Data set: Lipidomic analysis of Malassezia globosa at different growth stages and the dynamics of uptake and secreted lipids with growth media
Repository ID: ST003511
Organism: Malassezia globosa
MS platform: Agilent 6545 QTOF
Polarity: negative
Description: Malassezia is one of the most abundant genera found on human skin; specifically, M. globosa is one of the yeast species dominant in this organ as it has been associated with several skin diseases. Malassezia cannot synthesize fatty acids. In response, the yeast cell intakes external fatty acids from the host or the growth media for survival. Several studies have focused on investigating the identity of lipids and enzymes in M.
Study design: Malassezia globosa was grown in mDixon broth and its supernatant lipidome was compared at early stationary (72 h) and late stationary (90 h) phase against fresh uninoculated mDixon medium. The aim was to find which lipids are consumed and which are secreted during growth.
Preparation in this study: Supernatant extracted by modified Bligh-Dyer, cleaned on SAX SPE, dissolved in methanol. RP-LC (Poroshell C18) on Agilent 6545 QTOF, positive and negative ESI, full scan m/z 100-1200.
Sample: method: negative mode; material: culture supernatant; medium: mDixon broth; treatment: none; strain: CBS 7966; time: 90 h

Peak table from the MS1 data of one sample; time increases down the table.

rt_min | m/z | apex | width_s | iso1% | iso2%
26.93 | 143.901 | 2.5e3 | 20 | - | -
26.93 | 116.921 | 1.2e3 | 4 | - | -
26.93 | 543.317 | 1.0e3 | 11 | - | -
26.93 | 755.625 | 3.0e3 | 12 | - | -
26.93 | 311.170 | 2.7e3 | 14 | 30 | -
26.93 | 447.314 | 1.8e3 | 19 | - | -
26.93 | 118.996 | 1.2e3 | 18 | - | -
26.93 | 175.873 | 1.1e3 | 6 | - | -
26.94 | 769.622 | 1.3e3 | 11 | - | -
26.94 | 326.189 | 1.2e3 | 2 | - | -
26.95 | 223.029 | 1.7e3 | 4 | - | -
26.96 | 756.628 | 1.5e3 | 13 | - | -
26.96 | 133.923 | 1.3e3 | 3 | - | -
26.97 | 824.632 | 1.2e3 | 11 | - | -
26.98 | 158.976 | 1.4e3 | 20 | - | -
26.99 | 443.320 | 1.1e3 | 3 | - | -
26.99 | 826.631 | 1.0e3 | 11 | 61 | -
27.00 | 501.307 | 1.2e3 | 10 | - | -
27.00 | 415.321 | 1.6e3 | 12 | - | -
27.00 | 418.326 | 1.3e3 | 9 | - | -
27.01 | 265.148 | 1.2e3 | 17 | - | -
27.01 | 530.321 | 1.9e3 | 22 | - | -
27.01 | 102.005 | 1.8e3 | 6 | - | -
27.01 | 533.316 | 1.0e3 | 9 | - | -
27.02 | 142.925 | 1.5e3 | 6 | - | -
27.02 | 556.372 | 1.2e3 | 14 | - | -
27.02 | 557.370 | 1.5e3 | 17 | - | -
27.02 | 428.308 | 1.3e3 | 4 | - | -
27.03 | 218.928 | 1.8e3 | 3 | - | -
27.03 | 429.304 | 2.6e3 | 18 | - | -
27.03 | 104.021 | 1.0e3 | 4 | - | -
27.04 | 825.630 | 1.7e3 | 11 | - | -
27.04 | 559.329 | 1.3e3 | 15 | - | -
27.07 | 139.007 | 1.7e3 | 18 | - | -
27.07 | 335.012 | 1.4e3 | 12 | - | -
27.07 | 504.322 | 1.2e3 | 14 | - | -
27.07 | 533.324 | 1.1e3 | 3 | - | -
27.08 | 529.323 | 1.2e3 | 9 | - | -
27.08 | 129.003 | 1.1e3 | 7 | - | -
27.08 | 163.004 | 1.5e3 | 8 | - | -
27.08 | 471.333 | 1.0e3 | 23 | - | -
27.09 | 463.318 | 1.5e3 | 13 | - | -
27.10 | 503.322 | 1.3e3 | 12 | - | -
27.10 | 558.332 | 1.2e3 | 18 | - | -
27.10 | 190.019 | 1.3e3 | 4 | - | -
27.10 | 502.323 | 1.2e3 | 6 | - | -
27.12 | 516.325 | 3.0e3 | 16 | - | -
27.12 | 491.321 | 1.2e3 | 14 | - | -
27.13 | 513.329 | 1.4e3 | 15 | - | -
27.13 | 559.323 | 1.2e3 | 2 | - | -
27.13 | 247.062 | 1.0e3 | 17 | - | -
27.16 | 532.320 | 1.6e3 | 16 | - | -
27.16 | 517.321 | 1.8e3 | 23 | 52 | -
27.16 | 475.308 | 1.4e3 | 9 | - | -
27.17 | 112.007 | 1.4e3 | 6 | - | -
27.18 | 116.921 | 1.1e3 | 6 | - | -
27.19 | 505.319 | 1.3e3 | 7 | - | -
27.20 | 129.021 | 1.4e3 | 14 | - | -
27.21 | 415.326 | 1.1e3 | 3 | - | -
27.22 | 221.024 | 1.3e3 | 6 | - | -
27.22 | 174.007 | 2.4e3 | 10 | - | -
27.23 | 156.014 | 1.1e3 | 4 | - | -
27.24 | 103.002 | 2.6e3 | 31 | - | -
27.24 | 219.030 | 1.3e3 | 7 | - | -
27.25 | 114.936 | 1.7e3 | 4 | - | -
27.26 | 177.001 | 1.1e3 | 18 | - | -
27.27 | 173.010 | 1.1e3 | 7 | - | -
27.28 | 206.014 | 1.3e3 | 2 | - | -
27.30 | 151.001 | 1.4e3 | 3 | - | -
27.30 | 146.012 | 1.2e3 | 2 | - | -
27.30 | 231.014 | 1.2e3 | 3 | - | -
27.30 | 113.003 | 1.7e3 | 17 | - | -
27.30 | 235.024 | 1.1e3 | 6 | - | -
27.31 | 157.015 | 2.8e3 | 12 | - | -
27.32 | 202.019 | 2.4e3 | 35 | - | -
27.32 | 175.004 | 3.1e3 | 24 | - | -
27.32 | 191.016 | 1.3e3 | 16 | - | -
27.32 | 218.032 | 1.3e3 | 3 | - | -
27.33 | 104.001 | 2.6e3 | 21 | - | -
27.33 | 147.009 | 1.9e3 | 15 | - | -
27.33 | 248.024 | 1.9e3 | 2 | - | -
27.35 | 234.027 | 1.2e3 | 4 | - | -
27.35 | 232.013 | 1.5e3 | 22 | - | -
27.36 | 187.004 | 1.9e3 | 19 | - | -
27.36 | 186.007 | 1.6e3 | 9 | - | -
27.37 | 207.010 | 1.8e3 | 22 | - | -
27.37 | 204.017 | 3.1e3 | 32 | - | -
27.38 | 220.027 | 2.1e3 | 3 | - | -
27.38 | 249.021 | 1.4e3 | 9 | - | -
27.38 | 148.008 | 2.2e3 | 13 | - | -
27.39 | 203.017 | 3.0e3 | 32 | - | -
27.39 | 149.004 | 2.8e3 | 19 | - | -
27.40 | 201.023 | 1.3e3 | 7 | - | -
27.41 | 174.024 | 1.2e3 | 15 | - | -
27.41 | 193.011 | 1.5e3 | 23 | - | -
27.41 | 107.025 | 1.0e3 | 3 | - | -
27.42 | 160.008 | 2.0e3 | 8 | - | -
27.44 | 263.037 | 1.0e3 | 10 | - | -
27.46 | 246.027 | 1.4e3 | 3 | - | -
27.46 | 161.004 | 2.7e3 | 21 | - | -
